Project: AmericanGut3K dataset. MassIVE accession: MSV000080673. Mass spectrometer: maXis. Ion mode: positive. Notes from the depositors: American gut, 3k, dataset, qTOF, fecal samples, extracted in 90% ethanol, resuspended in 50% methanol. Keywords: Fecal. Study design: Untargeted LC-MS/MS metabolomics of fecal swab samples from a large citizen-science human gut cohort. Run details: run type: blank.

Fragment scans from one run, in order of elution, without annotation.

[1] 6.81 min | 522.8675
509.4011; 1000 / 89.0560; 500 / 186.1180; 406 / 327.1992; 406 / 125.0266; 344 /
215.1366; 271 / 233.1760; 260 / 117.0914; 250 / 212.8941; 240 / 434.2610; 229 /
345.2228; 219 / 520.2545; 219 / 273.1861; 167 / 464.8830; 167 / 510.3959; 167

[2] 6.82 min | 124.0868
124.0870; 1000 / 99.9469; 21

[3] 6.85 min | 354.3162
331.2995; 1000 / 354.3155; 561 / 75.0258; 309 / 113.0806; 242 / 145.1019; 206 /
93.0391; 188 / 117.1065; 166 / 133.0425; 166 / 332.2943; 152 / 111.1216; 148 /
349.3254; 130 / 103.0591; 126 / 99.0652; 121 / 165.1025; 121 / 79.0228; 112 /
96.0854; 103 / 131.0842; 94 / 253.2897; 85 / 153.1066; 81 / 228.9971; 81 /
204.8877; 72

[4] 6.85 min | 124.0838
124.0869; 1000 / 107.0607; 35

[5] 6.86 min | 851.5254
851.5331; 1000 / 87.0447; 169 / 807.9803; 116 / 161.1337; 103 / 351.2198; 100 /
398.8830; 93 / 513.3500; 90 / 223.1824; 86 / 328.9011; 83 / 194.0169; 76 /
732.0108; 76 / 258.0039; 70 / 369.2709; 66 / 531.3324; 66 / 204.0943; 63 /
689.4380; 63 / 391.1006; 60 / 468.0283; 56 / 481.3944; 53

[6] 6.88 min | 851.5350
851.5280; 1000 / 806.5458; 130 / 847.6036; 112 / 751.4227; 103 / 849.6571; 88 /
169.1994; 85 / 302.2956; 85 / 337.2199; 85 / 848.5724; 85 / 805.5112; 79 /
689.4657; 76 / 693.8729; 76 / 644.0508; 73 / 747.4933; 73 / 179.0094; 69 /
616.1733; 69 / 194.0357; 66 / 297.1398; 66 / 690.4282; 66 / 691.4193; 66 /
383.2380; 60 / 465.0851; 51 / 811.0180; 51 / 367.2786; 48 / 689.4351; 48 /
750.5096; 48

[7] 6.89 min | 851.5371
851.5382; 1000 / 735.2286; 102 / 848.6067; 85 / 223.1246; 78 / 847.6012; 78 /
211.0502; 71 / 805.4879; 71 / 654.5812; 62 / 759.5156; 58 / 535.9819; 53 /
849.2457; 53 / 517.3323; 51 / 561.7582; 51 / 805.5370; 51 / 808.5040; 51 /
223.0238; 47 / 409.2527; 47 / 653.1487; 47 / 236.9632; 45 / 557.2695; 45 /
834.4410; 45 / 840.4756; 45 / 319.2029; 38 / 821.8872; 38

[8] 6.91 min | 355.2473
331.3036; 1000 / 149.1026; 159 / 295.2806; 144 / 314.2879; 137 / 281.1208; 119 /
313.2897; 115 / 332.2997; 115 / 109.1026; 107 / 283.1814; 104 / 133.1007; 89 /
326.8482; 89 / 337.2913; 89 / 164.9245; 85 / 95.0179; 81 / 207.1743; 81 /
333.3401; 78 / 349.3222; 78 / 282.2729; 74 / 308.9097; 74 / 330.9751; 74 /
81.0187; 70 / 255.2932; 70 / 113.0786; 67 / 330.2957; 67 / 353.2603; 67 /
210.0775; 63 / 159.1178; 59

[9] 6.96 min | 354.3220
331.3064; 1000 / 354.3228; 780 / 313.2974; 350 / 332.3041; 340 / 95.0148; 305 /
117.0734; 235 / 93.0372; 180 / 132.9871; 175 / 145.1026; 170 / 77.0051; 130 /
229.1952; 125 / 113.0745; 120 / 213.1043; 115 / 227.1836; 115 / 246.8684; 115 /
111.1161; 105 / 135.0851; 105 / 131.0882; 90 / 251.2782; 80

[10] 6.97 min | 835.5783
835.5764; 1000 / 139.1062; 93 / 347.3323; 82 / 243.1543; 74 / 405.2346; 72 /
412.1797; 72 / 436.3434; 69 / 330.2100; 64 / 590.9210; 61 / 645.0052; 61 /
520.2603; 56 / 334.9399; 53 / 511.0734; 53 / 529.3277; 53 / 562.0297; 53 /
679.4796; 53 / 425.2252; 50 / 99.0804; 48 / 646.8762; 48 / 833.6320; 48 /
761.5361; 45 / 794.5476; 45 / 470.3733; 42 / 651.3370; 42

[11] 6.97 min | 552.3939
186.1247; 1000 / 244.1662; 759 / 389.2506; 759 / 233.1655; 704 / 543.8963; 500 /
117.0890; 481 / 217.1611; 481 / 250.1995; 481 / 260.1109; 481 / 372.2323; 463 /
175.1300; 389 / 549.1463; 370 / 313.2095; 333

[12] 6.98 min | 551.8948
117.0954; 1000 / 175.1308; 659 / 186.1246; 488 / 244.1071; 402 / 447.2600; 390 /
185.1760; 366 / 99.0798; 354 / 543.8869; 354 / 325.2720; 317 / 491.9091; 293 /
259.1269; 268 / 227.1760; 256 / 371.2097; 256 / 377.2292; 256 / 304.9117; 244 /
390.0063; 244 / 197.1052; 232 / 299.0647; 232 / 249.1079; 219 / 271.2388; 219 /
309.1703; 219 / 498.0089; 219 / 537.2548; 207

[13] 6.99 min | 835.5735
835.5779; 1000 / 556.1003; 135 / 793.5279; 111 / 269.2375; 108 / 132.0893; 86 /
295.0345; 86 / 771.4589; 77 / 831.5651; 74 / 296.8806; 68 / 201.0158; 65 /
527.1645; 65 / 157.1178; 62 / 272.7758; 62 / 492.9673; 62 / 775.3234; 62 /
833.6381; 55 / 320.1539; 52 / 818.2788; 52 / 306.0896; 49 / 831.6212; 49

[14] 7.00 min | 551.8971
117.0898; 1000 / 186.1185; 809 / 543.8997; 536 / 414.3265; 327 / 367.2694; 300 /
244.1664; 291 / 162.0592; 264 / 543.3839; 255 / 327.1976; 245 / 331.2303; 245 /
265.2690; 227 / 175.1290; 218 / 549.8170; 218 / 81.0313; 209 / 161.1350; 200 /
287.2017; 200 / 338.1989; 200 / 550.1639; 200 / 142.9482; 182 / 231.1586; 182 /
291.2160; 182 / 487.3287; 182 / 549.0481; 173 / 492.3080; 146

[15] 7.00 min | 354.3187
331.3012; 1000 / 354.3178; 775 / 149.0984; 229 / 131.0904; 208 / 75.0299; 177 /
313.2907; 174 / 349.3040; 150 / 95.0161; 140 / 127.1329; 126 / 332.3281; 109 /
331.3355; 99 / 97.0084; 92 / 319.3055; 92 / 84.0146; 89 / 295.0765; 89 /
149.1348; 85 / 107.0529; 82 / 120.0451; 82 / 331.2422; 78 / 333.3115; 78 /
352.3006; 78 / 311.0107; 75 / 280.2516; 72 / 89.0421; 68 / 140.9611; 68 /
329.0877; 68 / 211.0448; 65 / 310.1095; 65 / 352.3552; 65 / 95.0841; 61 /
175.1091; 61 / 214.0973; 61 / 235.2018; 55

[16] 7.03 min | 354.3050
331.3020; 1000 / 332.3076; 628 / 313.2908; 420 / 95.0150; 405 / 349.3026; 182 /
333.3045; 153 / 147.0796; 131 / 111.0591; 113 / 113.0775; 113 / 114.0228; 113 /
216.0889; 109 / 85.1039; 102 / 83.0836; 99 / 233.8831; 99 / 257.2258; 99 /
79.0248; 91 / 87.0417; 84 / 197.1005; 84 / 283.2479; 84 / 350.3082; 80 /
107.0503; 77 / 265.1534; 77 / 352.3148; 77 / 131.0899; 73 / 202.1032; 73 /
229.1569; 73 / 245.1946; 73 / 163.1124; 69 / 338.3471; 66

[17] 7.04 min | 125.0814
125.0820; 1000 / 84.9582; 210

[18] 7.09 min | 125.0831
125.0803; 1000 / 83.0523; 177 / 108.0770; 151 / 85.0391; 81

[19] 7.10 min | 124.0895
124.0875; 1000 / 83.0615; 59

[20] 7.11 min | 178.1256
119.0481; 1000 / 149.0131; 320 / 162.0773; 260 / 91.0532; 230 / 135.1141; 180

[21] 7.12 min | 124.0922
83.0581; 1000

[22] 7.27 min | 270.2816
270.2816; 1000 / 140.9877; 57 / 97.1023; 52 / 151.1523; 42 / 188.2225; 35 /
249.9555; 34 / 111.0780; 28

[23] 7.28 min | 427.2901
317.1327; 1000 / 167.1477; 772 / 232.1109; 772 / 335.8872; 714 / 424.3545; 714 /
324.3214; 657 / 336.3280; 657 / 135.1162; 628 / 271.9764; 628 / 161.9610; 600 /
320.2978; 600 / 319.3047; 571 / 346.8427; 571

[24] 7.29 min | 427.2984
427.3030; 1000 / 315.1341; 69 / 301.1331; 66 / 149.1343; 57 / 147.0135; 53 /
216.9854; 49 / 372.1574; 42 / 149.0996; 38 / 425.2787; 38 / 411.3245; 36 /
425.3306; 36 / 131.0893; 33 / 249.9088; 33 / 198.8542; 29 / 387.0196; 29

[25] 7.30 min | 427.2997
427.3048; 1000 / 349.3162; 59 / 117.0845; 53 / 81.0326; 51 / 425.0962; 48 /
151.1133; 44 / 95.0843; 42 / 247.0601; 42 / 408.3024; 38 / 315.1146; 35 /
123.1148; 33

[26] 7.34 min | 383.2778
383.2803; 1000 / 381.3354; 103 / 344.9593; 87 / 130.0445; 73 / 146.1286; 71 /
123.0587; 68 / 279.1044; 68 / 303.1634; 68 / 173.1315; 62 / 187.1493; 57 /
324.1292; 57 / 338.3367; 57 / 145.1333; 52 / 133.0640; 46

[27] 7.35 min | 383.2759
383.2773; 1000 / 252.8640; 79 / 143.1202; 70 / 87.0394; 68 / 80.9531; 64 /
125.9631; 64 / 213.0870; 64 / 381.3235; 64 / 341.1693; 62 / 241.1686; 56 /
253.1452; 56 / 95.0142; 53 / 303.3004; 51 / 266.9397; 49 / 187.9969; 47 /
367.3397; 38

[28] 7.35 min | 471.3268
471.3319; 1000 / 427.2737; 72 / 454.8676; 59 / 469.4291; 59 / 99.0781; 57 /
266.8437; 55 / 329.1828; 46 / 363.1657; 42 / 408.3552; 42 / 453.3149; 42 /
469.3084; 40 / 150.9342; 32

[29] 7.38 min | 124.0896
124.0868; 1000 / 83.0574; 26 / 107.0613; 13

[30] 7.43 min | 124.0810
124.0874; 1000 / 123.0931; 120 / 124.1191; 38

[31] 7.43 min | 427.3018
427.3034; 1000 / 171.0162; 157 / 164.9350; 69 / 361.2142; 63 / 410.9817; 63 /
318.2892; 58 / 310.1434; 55 / 315.1193; 55 / 425.3121; 55 / 388.2163; 49

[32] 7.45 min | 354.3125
331.3091; 1000 / 354.3101; 376 / 75.0255; 357 / 332.3037; 302 / 313.2917; 248 /
117.0722; 239 / 349.3105; 185 / 243.1864; 140 / 283.1779; 102 / 131.0885; 99 /
331.2540; 99 / 80.0196; 96 / 132.0976; 92 / 225.0673; 92 / 253.1895; 86 /
338.3451; 86 / 147.0853; 80 / 167.1143; 76 / 291.0270; 76 / 339.3045; 73 /
97.0466; 70 / 328.0545; 70 / 101.0395; 67 / 313.2613; 67 / 321.3132; 67 /
124.1210; 64 / 315.3048; 64 / 113.0828; 61 / 329.2914; 57 / 350.3173; 54 /
315.2774; 51

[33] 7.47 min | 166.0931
166.0971; 1000 / 124.0880; 475 / 125.0726; 126 / 148.0925; 102 / 138.1007; 70 /
152.9686; 70 / 120.0746; 48

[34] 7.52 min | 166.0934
166.0963; 1000 / 124.0873; 552 / 142.9682; 99 / 125.0673; 60 / 149.0809; 58 /
148.0866; 36

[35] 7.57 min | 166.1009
124.0853; 1000 / 166.0974; 975 / 150.0663; 100 / 125.0732; 86 / 125.0895; 50 /
83.0629; 46

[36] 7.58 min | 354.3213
331.2981; 1000 / 354.3184; 532 / 332.3017; 357 / 117.0716; 216 / 313.3075; 196 /
75.0247; 193 / 191.1469; 123 / 95.0163; 117 / 131.0901; 117 / 210.0735; 102 /
299.0801; 102 / 314.2954; 96 / 350.3200; 96 / 79.0232; 94 / 147.0864; 94 /
199.8263; 91 / 338.3457; 91 / 113.0682; 85 / 139.1482; 85 / 313.6978; 85 /
165.0901; 82 / 127.1454; 79 / 209.2276; 76 / 149.0837; 73 / 249.2309; 73 /
94.0327; 70 / 123.0629; 70 / 157.0330; 67 / 254.2981; 67 / 77.0061; 64 /
333.3117; 64 / 145.1039; 61 / 253.2882; 61 / 312.1171; 58 / 149.1015; 56 /
93.0361; 53

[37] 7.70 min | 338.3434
338.3439; 1000 / 321.3102; 133 / 100.0749; 126 / 296.2898; 88 / 303.3080; 79 /
149.1372; 72 / 97.0898; 65 / 240.2710; 63 / 254.2843; 63 / 93.0719; 61 /
276.1877; 61 / 296.1488; 61 / 129.1131; 59 / 139.1132; 56 / 198.1889; 56 /
269.1353; 56 / 301.0559; 54 / 215.8728; 52 / 293.2847; 52 / 142.1232; 50 /
140.9594; 45 / 164.1537; 43 / 195.1748; 41 / 119.0865; 38 / 300.0949; 36

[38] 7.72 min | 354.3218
331.3019; 1000 / 313.2933; 521 / 332.3080; 385 / 295.2789; 179 / 349.3154; 177 /
113.1340; 174 / 121.0686; 144 / 131.0892; 138 / 95.0162; 124 / 117.0702; 124 /
165.0198; 94 / 314.2866; 91 / 147.0805; 88 / 223.2151; 88 / 85.0617; 85 /
107.0504; 82 / 79.0236; 79 / 75.0260; 76 / 149.0971; 71 / 330.8239; 71 /
200.1524; 68 / 350.2842; 68 / 310.3023; 65 / 89.0406; 62 / 311.2701; 62 /
333.2941; 59 / 352.3512; 59 / 338.3329; 56 / 77.0064; 50

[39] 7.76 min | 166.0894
124.0872; 1000 / 83.0609; 115 / 150.0726; 100 / 148.0896; 81 / 124.0551; 75 /
125.0826; 53

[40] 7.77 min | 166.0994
166.0974; 1000 / 124.0871; 468 / 85.0506; 76 / 149.0706; 60 / 148.0880; 48 /
151.0799; 42
